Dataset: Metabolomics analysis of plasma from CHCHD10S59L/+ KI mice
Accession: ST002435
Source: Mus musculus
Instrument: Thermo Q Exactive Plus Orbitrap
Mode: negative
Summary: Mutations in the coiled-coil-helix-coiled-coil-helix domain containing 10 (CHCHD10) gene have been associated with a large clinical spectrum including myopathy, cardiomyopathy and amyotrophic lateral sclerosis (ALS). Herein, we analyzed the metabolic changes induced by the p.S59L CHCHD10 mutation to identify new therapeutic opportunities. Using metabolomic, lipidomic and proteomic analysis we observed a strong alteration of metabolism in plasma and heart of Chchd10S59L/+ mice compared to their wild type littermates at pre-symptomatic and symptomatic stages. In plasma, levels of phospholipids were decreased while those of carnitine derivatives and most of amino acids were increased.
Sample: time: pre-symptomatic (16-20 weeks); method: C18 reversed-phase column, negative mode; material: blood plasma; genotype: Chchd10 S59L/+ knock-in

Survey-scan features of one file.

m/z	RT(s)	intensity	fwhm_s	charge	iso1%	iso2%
425.217	618	2.8e5	2	1	18	-
310.098	618	2.4e5	3	-	-	-
424.091	618	2.3e5	3	1	26	-
427.058	618	2.0e5	3	-	-	-
353.054	618	3.4e5	4	1	24	-
313.120	618	2.3e5	3	1	35	-
346.036	618	1.7e5	3	-	-	-
356.103	618	4.1e5	3	-	-	-
117.918	619	6.7e5	41	-	-	-
413.266	619	3.9e5	5	1	30	-
126.904	619	1.8e5	30	-	-	-
118.926	619	4.0e5	3	-	-	-
337.003	619	2.3e5	7	-	-	-
299.112	619	1.9e5	5	-	-	-
220.945	619	4.3e5	8	-	-	-
222.942	619	3.4e5	6	-	-	-
419.186	619	2.9e5	4	1	33	-
439.243	620	4.3e5	3	1	22	-
321.182	620	1.7e5	3	-	-	-
400.995	620	2.8e5	6	-	-	-
253.050	620	4.2e5	7	1	23	-
291.122	621	5.3e5	5	-	-	-
241.106	621	3.3e5	3	-	-	-
253.145	621	3.2e5	4	1	18	-
329.161	621	1.7e5	8	-	-	-
389.182	621	2.0e5	9	-	-	-
440.277	622	4.1e5	4	1	27	-
166.087	622	3.1e5	3	-	-	-
473.239	622	6.7e5	2	-	-	-
257.140	622	4.3e5	5	1	18	-
609.214	622	3.1e5	2	1	19	-
226.122	622	3.0e5	3	-	-	-
373.056	622	2.7e5	3	-	-	-
497.075	622	2.5e5	4	-	-	-
355.083	622	2.4e5	3	-	-	-
433.030	622	2.0e5	4	-	-	-
423.071	623	8.1e5	4	1	15	-
491.058	623	6.1e5	4	1	19	-
271.155	623	3.3e5	7	1	18	-
157.086	623	3.2e5	3	-	-	-
118.926	623	3.1e5	2	-	-	-
256.156	623	1.2e6	47	-	-	-
367.224	623	3.8e5	4	1	26	-
351.071	623	3.5e5	5	1	20	33
531.198	623	2.2e5	3	1	28	37
309.086	623	2.0e5	3	-	-	-
324.143	623	1.9e5	32	-	-	-
357.240	623	7.7e5	3	1	20	-
385.224	623	2.3e5	9	-	-	-
145.050	624	7.0e5	12	-	-	-
237.080	624	2.3e5	13	-	-	-
496.100	624	3.3e5	3	1	27	35
185.118	624	1.1e6	3	-	-	-
293.161	624	7.6e5	3	1	17	-
214.145	624	5.3e5	4	1	13	-
207.012	624	5.0e5	14	1	12	-
433.292	624	4.8e5	3	1	25	-
295.117	624	2.2e5	6	-	-	-
118.926	625	4.0e5	2	-	-	-
405.207	625	3.4e5	5	1	22	-
401.266	625	3.1e5	5	1	28	-
273.135	625	7.0e5	4	1	15	-
242.140	625	3.9e5	17	-	-	-
259.055	625	3.9e5	3	-	-	-
244.119	625	2.6e5	4	-	-	-
383.208	625	1.8e5	49	-	-	-
242.176	626	3.8e5	4	-	-	-
428.206	626	1.8e5	3	-	-	-
141.091	626	3.8e5	3	-	-	-
227.129	626	4.8e5	7	-	-	-
317.197	627	8.8e5	3	1	19	-
339.180	627	2.1e5	3	-	-	-
416.093	627	1.7e5	3	-	-	-
245.140	627	8.9e5	4	1	16	-
268.117	627	2.2e5	3	-	-	-
313.128	627	1.9e5	3	-	-	-
259.119	627	4.4e5	4	1	16	-
414.097	628	4.2e5	4	1	23	-
255.122	628	6.3e5	3	1	13	-
188.137	628	3.4e5	3	-	-	-
323.109	628	2.4e5	3	1	25	-
173.118	628	1.8e5	3	-	-	-
385.235	629	4.6e5	4	1	22	-
118.926	629	3.5e5	8	-	-	-
239.048	629	2.8e5	3	-	-	-
365.197	629	3.1e5	6	1	25	-
389.222	629	3.0e5	4	1	21	30
211.097	629	2.8e5	3	-	-	-
609.316	629	2.5e5	3	1	32	-
299.150	629	4.4e5	4	1	17	-
485.197	629	2.7e5	4	1	40	-
285.219	629	2.4e5	3	-	-	-
239.077	630	2.0e5	16	-	-	-
475.204	630	4.3e5	3	1	21	-
273.171	630	2.3e5	6	-	-	-
397.188	630	1.9e5	4	-	-	-
536.335	630	1.9e5	3	-	-	-
253.099	631	2.0e5	3	1	22	-
335.172	631	9.0e5	3	1	17	5
289.166	631	2.9e5	4	-	-	-
197.118	631	5.9e5	4	1	14	-
261.171	632	8.2e5	3	1	14	-
211.134	632	2.3e5	3	-	-	-
239.090	632	1.8e5	6	-	-	-
411.251	632	4.2e5	4	-	-	-
248.129	632	2.9e5	4	-	-	-
301.039	632	2.3e5	4	-	-	-
497.197	632	1.9e5	2	1	32	-
266.989	633	2.1e5	3	-	-	-
296.148	633	1.2e6	3	1	15	-
325.166	633	2.1e5	5	-	-	-
157.011	633	2.8e5	162	-	-	-
364.136	633	2.6e5	3	-	-	-
257.140	633	4.5e5	7	-	-	-
421.187	633	2.4e5	3	1	25	-
213.113	634	5.4e5	5	-	-	-
403.198	634	2.3e5	7	-	-	-
340.138	634	2.1e5	4	-	-	-
118.926	634	4.1e5	5	-	-	-
104.953	634	2.5e5	128	-	-	-
271.156	635	3.1e5	4	-	-	-
100.925	635	2.6e5	51	-	-	-
170.118	635	2.6e5	7	-	-	-
589.390	635	7.6e5	3	1	40	-
164.926	635	6.1e5	178	-	-	-
612.316	635	5.1e5	8	1	39	-
61.987	635	4.5e5	4	-	-	-
110.975	635	4.4e5	6	-	-	-
548.371	635	3.5e5	5	-	-	-
132.867	635	3.1e5	21	-	-	-
169.086	635	2.2e5	3	-	-	-
145.050	635	7.5e5	32	-	-	-
413.266	635	6.9e5	4	1	20	-
114.933	635	6.5e5	56	-	-	-
214.108	635	5.4e5	8	-	-	-
682.319	635	4.6e5	8	1	40	-
245.013	635	3.2e5	6	-	-	-
257.159	635	1.9e5	8	-	-	-
415.282	636	2.2e5	4	-	-	-
441.171	636	6.3e5	4	1	28	-
305.137	636	4.3e5	4	-	-	-
273.135	636	3.8e5	4	-	-	-
100.925	636	3.3e5	7	-	-	-
503.214	636	3.2e5	3	-	-	-
134.864	636	1.9e5	11	-	-	-
680.304	636	1.8e5	5	-	-	-
282.096	636	1.7e5	5	-	-	-
100.932	636	4.5e5	2	-	-	-
225.113	636	3.7e5	4	-	-	-
185.081	636	2.8e5	2	-	-	-
750.307	636	1.7e5	4	-	-	-
117.918	636	9.1e5	27	-	-	-
159.102	636	5.9e5	10	-	-	-
453.191	636	2.8e5	5	-	-	-
136.891	636	2.4e5	3	-	-	-
467.313	636	2.2e5	4	-	-	-
166.924	636	2.0e5	32	-	-	-
317.161	636	1.8e5	3	-	-	-
102.956	637	8.0e5	94	-	-	-
128.949	637	5.5e5	6	-	-	-
146.960	637	7.4e5	43	-	-	-
366.241	637	2.4e5	5	-	-	-
246.887	637	1.8e5	54	-	-	-
308.223	637	1.8e5	2	-	-	-
407.217	638	4.7e5	2	-	-	-
146.938	638	3.3e5	128	-	-	-
208.061	638	3.0e5	4	-	-	-
164.071	638	2.2e5	4	-	-	-
313.166	638	1.7e5	5	-	-	-
388.234	638	2.6e5	4	-	-	-
326.234	638	2.1e5	3	-	-	-
199.133	638	2.0e5	3	-	-	-
299.150	639	3.0e5	4	-	-	-
268.117	639	4.2e5	3	-	-	-
173.925	639	3.5e5	23	-	-	-
61.987	639	2.9e5	178	-	-	-
259.155	640	2.2e5	4	-	-	-
118.926	640	3.5e5	3	-	-	-
341.245	640	3.5e5	3	1	20	-
537.221	640	2.7e5	5	1	33	-
309.133	641	6.2e5	4	1	20	-
346.235	641	1.9e5	4	-	-	-
377.120	641	1.8e5	4	-	-	-
375.259	642	5.7e5	7	1	15	-
538.350	642	3.3e5	3	1	42	-
125.096	642	1.2e6	3	1	9	-
237.074	642	1.2e6	3	1	12	-
305.062	643	2.1e5	3	-	-	-
113.096	643	1.8e5	3	-	-	-
372.240	643	7.9e5	4	1	24	-
225.074	643	5.8e5	3	-	-	-
211.058	643	6.1e5	9	1	9	-
448.948	643	4.7e5	4	1	14	-
348.954	643	2.1e5	6	-	-	-
255.160	643	2.0e5	4	-	-	-
241.145	644	6.4e5	6	-	-	-
306.135	644	1.7e5	9	-	-	-
241.106	644	4.1e5	3	-	-	-
185.118	644	2.4e5	3	-	-	-
280.967	644	3.6e5	5	-	-	-
213.982	644	5.0e5	6	-	-	-
153.018	644	2.1e5	25	-	-	-
304.156	645	1.8e5	3	-	-	-
253.145	645	5.5e5	3	1	15	-
285.171	645	3.1e5	5	1	21	-
207.102	645	2.1e5	4	-	-	-
337.039	645	3.9e5	20	-	-	-
305.137	645	3.2e5	4	-	-	-
283.155	645	1.2e6	4	1	19	-
453.248	645	1.9e5	2	-	-	-
367.069	646	5.2e5	4	-	-	-
441.074	646	3.2e5	3	1	20	-
393.229	646	2.4e5	3	1	25	-
299.082	646	8.1e5	3	1	14	-
197.118	646	7.2e5	3	1	13	-
118.926	646	3.7e5	5	-	-	-
435.057	646	2.5e5	3	-	-	-
295.070	646	2.1e5	3	-	-	-
153.128	646	2.0e5	3	-	-	-
373.086	646	8.0e5	4	1	17	-
475.230	646	2.2e5	2	-	-	-
326.234	646	1.8e5	3	-	-	-
528.366	646	1.7e5	2	1	42	-
310.203	646	4.2e5	3	1	19	-
271.155	646	4.1e5	4	1	16	-
245.139	647	2.5e5	7	-	-	-
311.177	647	4.9e5	3	1	27	-
301.156	647	1.7e5	3	-	-	-
118.926	648	3.6e5	3	-	-	-
221.082	648	3.2e5	6	-	-	-
323.040	648	3.8e5	9	-	-	-
389.032	649	9.2e5	9	1	17	-
309.133	649	2.3e5	4	-	-	-
287.150	649	7.6e5	4	1	17	-
183.102	649	2.0e5	9	-	-	-
371.256	649	9.6e5	4	1	20	-
313.166	650	5.1e5	5	1	21	-
343.026	650	2.2e5	8	-	-	-
214.087	650	5.5e5	3	1	15	-
188.951	650	3.9e5	5	-	-	-
403.282	650	1.8e5	4	-	-	-
190.948	650	2.5e5	6	-	-	-
256.939	650	2.5e5	5	-	-	-
256.192	650	5.6e5	4	1	18	-
117.918	651	6.2e5	3	-	-	-
457.019	651	2.0e5	8	1	28	-
361.203	651	2.0e5	4	-	-	-
417.214	651	2.4e5	6	1	23	-
267.122	652	2.2e5	4	-	-	-
285.182	652	4.9e5	3	1	19	19
180.102	652	4.3e5	4	-	-	-
209.118	653	1.8e5	3	-	-	-
331.177	653	1.7e5	3	-	-	-
259.155	654	1.9e5	9	-	-	-
395.256	654	2.0e5	3	-	-	-
146.960	654	5.3e5	8	-	-	-
272.187	655	2.0e5	3	-	-	-
201.149	655	8.6e5	3	1	15	-
117.918	655	7.1e5	12	-	-	-
193.086	655	4.9e5	4	1	15	-
262.145	655	3.9e5	3	1	16	-
267.144	655	2.7e5	52	-	-	-
255.124	655	2.5e5	4	-	-	-
303.182	655	2.1e5	3	-	-	-
249.111	655	6.7e5	3	1	14	-
183.138	655	3.6e5	4	-	-	-
373.227	655	2.6e5	5	-	-	-
317.099	655	2.0e5	3	1	21	-
469.202	655	4.0e5	6	1	35	-
313.120	655	2.0e5	4	-	-	-
540.366	656	6.1e5	4	1	30	-
449.277	656	1.8e5	8	-	-	-
146.960	656	4.8e5	3	-	-	-
243.135	656	1.8e5	3	-	-	-
241.108	656	1.8e5	6	-	-	-
213.113	656	8.4e5	3	1	12	-
195.102	656	2.6e5	3	-	-	-
343.061	656	2.1e5	3	-	-	-
156.138	657	1.1e6	3	1	11	-
311.123	657	7.2e5	3	-	-	-
109.985	657	5.7e5	4	-	-	-
228.160	657	5.3e5	6	1	19	-
498.356	657	4.1e5	3	-	-	-
319.153	657	3.3e5	4	1	22	-
379.110	657	3.2e5	3	1	15	-
371.104	657	2.3e5	3	-	-	-
245.049	657	2.1e5	8	-	-	-
342.102	657	6.8e5	3	1	24	16
446.139	657	6.7e5	4	1	19	-
177.091	657	5.1e5	3	1	13	-
300.135	657	4.3e5	3	1	20	33
225.150	657	3.0e5	3	-	-	-
626.312	657	2.7e5	4	1	42	-
278.153	657	1.9e5	3	-	-	-
441.298	657	1.9e5	3	1	30	-
440.122	657	3.4e5	3	1	17	-
507.342	657	3.1e5	2	1	43	-
326.129	657	2.8e5	3	-	-	-
508.110	657	2.1e5	3	-	-	-
264.158	658	8.3e5	4	-	-	-
372.135	658	6.5e5	4	1	17	-
514.127	658	2.4e5	3	1	25	-
266.152	658	7.4e5	61	-	-	-
287.150	658	8.5e5	4	1	17	-
437.217	658	2.2e5	4	-	-	-
111.019	658	2.0e5	71	-	-	-
369.229	659	8.7e5	4	1	26	-
309.133	659	2.8e5	3	-	-	-
269.011	659	6.1e5	9	-	-	-
333.208	659	1.9e5	3	1	27	-
333.136	660	4.9e5	56	-	-	-
121.064	660	2.8e5	9	-	-	-
207.102	660	2.5e5	3	-	-	-
336.998	660	1.8e5	7	-	-	-
321.192	661	2.8e5	3	1	21	-
250.076	661	2.5e5	10	-	-	-
257.176	661	4.1e5	3	1	16	-
191.107	661	3.6e5	3	-	-	-
634.301	661	2.4e5	4	-	-	-
303.172	661	2.3e5	3	-	-	-
244.156	661	2.1e5	3	-	-	-
253.145	662	1.1e6	3	1	16	-
209.154	662	4.0e5	3	1	20	-
321.132	662	2.3e5	3	1	23	-
323.148	662	6.3e5	3	1	16	-
272.187	662	3.2e5	3	1	11	-
304.213	662	2.4e5	4	-	-	-
367.211	663	8.4e5	4	1	18	-
435.199	663	2.0e5	3	-	-	-
367.261	663	1.8e5	3	-	-	-
391.136	663	1.8e5	4	-	-	-
262.145	663	3.5e5	4	1	17	-
392.206	663	3.3e5	6	1	26	-
290.029	663	1.8e5	9	-	-	-
395.256	663	5.9e5	4	1	24	-
118.926	663	3.1e5	2	-	-	-
304.159	663	2.3e5	3	-	-	-
209.118	664	2.1e5	3	-	-	-
353.234	664	1.7e5	4	-	-	-
628.348	664	2.6e5	12	-	-	-
210.150	664	3.1e5	3	-	-	-
299.187	664	2.3e5	6	1	16	-
357.204	665	2.1e5	3	1	22	-
612.316	665	3.3e5	5	1	30	-
399.203	665	6.0e5	3	1	24	-
431.229	665	5.0e5	6	1	24	-
261.026	665	2.4e5	10	-	-	-
255.160	666	2.7e5	4	-	-	-
439.270	666	1.9e5	3	-	-	-
327.172	667	3.1e5	3	1	30	25
309.171	667	3.6e5	4	1	19	-
118.926	667	3.1e5	2	-	-	-
225.113	668	5.0e5	3	1	14	-
409.271	668	4.3e5	3	1	26	-
367.261	668	2.0e5	3	-	-	-
146.960	668	5.6e5	11	-	-	-
285.171	668	2.7e5	5	1	21	-
327.182	668	3.6e5	6	-	-	-
411.076	668	3.5e5	7	1	22	-
427.282	668	2.0e5	5	1	29	-
191.107	669	3.3e5	4	-	-	-
313.098	669	2.5e5	3	-	-	-
387.102	669	3.5e5	3	1	17	-
327.218	669	1.2e6	5	1	21	-
214.145	669	1.0e6	3	1	10	-
319.114	669	9.6e5	3	1	16	-
117.918	669	7.0e5	8	-	-	-
483.218	669	5.6e5	3	1	30	-
118.926	669	3.2e5	1	-	-	-
395.206	669	2.7e5	5	-	-	-
381.085	669	2.0e5	3	-	-	-
173.118	670	7.8e5	8	-	-	-
397.221	670	8.3e5	8	1	20	-
323.148	670	6.7e5	3	1	19	-
640.328	670	3.4e5	4	1	52	20
287.187	670	2.9e5	3	-	-	-
465.209	670	2.6e5	7	1	24	-
391.136	670	1.8e5	3	-	-	-
145.050	670	5.3e5	10	-	-	-
239.129	670	1.8e5	4	-	-	-
301.202	671	6.2e5	4	1	17	-
554.382	671	5.3e5	4	1	38	-
608.302	671	4.4e5	3	1	41	18
512.371	671	3.2e5	3	1	37	-
512.327	671	1.9e5	2	-	-	-
259.028	671	1.8e5	6	-	-	-
323.186	671	2.0e5	6	-	-	-
590.343	671	1.8e5	2	-	-	-
118.926	671	2.7e5	3	-	-	-
199.043	671	5.1e5	11	-	-	-
270.208	671	2.5e5	3	1	19	-
369.229	672	6.8e5	8	1	24	-
146.960	672	5.5e5	22	-	-	-
331.192	672	3.0e5	4	-	-	-
258.171	672	3.2e5	3	1	20	-
187.133	672	8.9e5	3	1	12	-
255.122	673	2.3e5	3	-	-	-
342.229	673	2.1e5	6	-	-	-
117.918	673	6.8e5	1	-	-	-
387.243	673	3.0e5	4	-	-	-
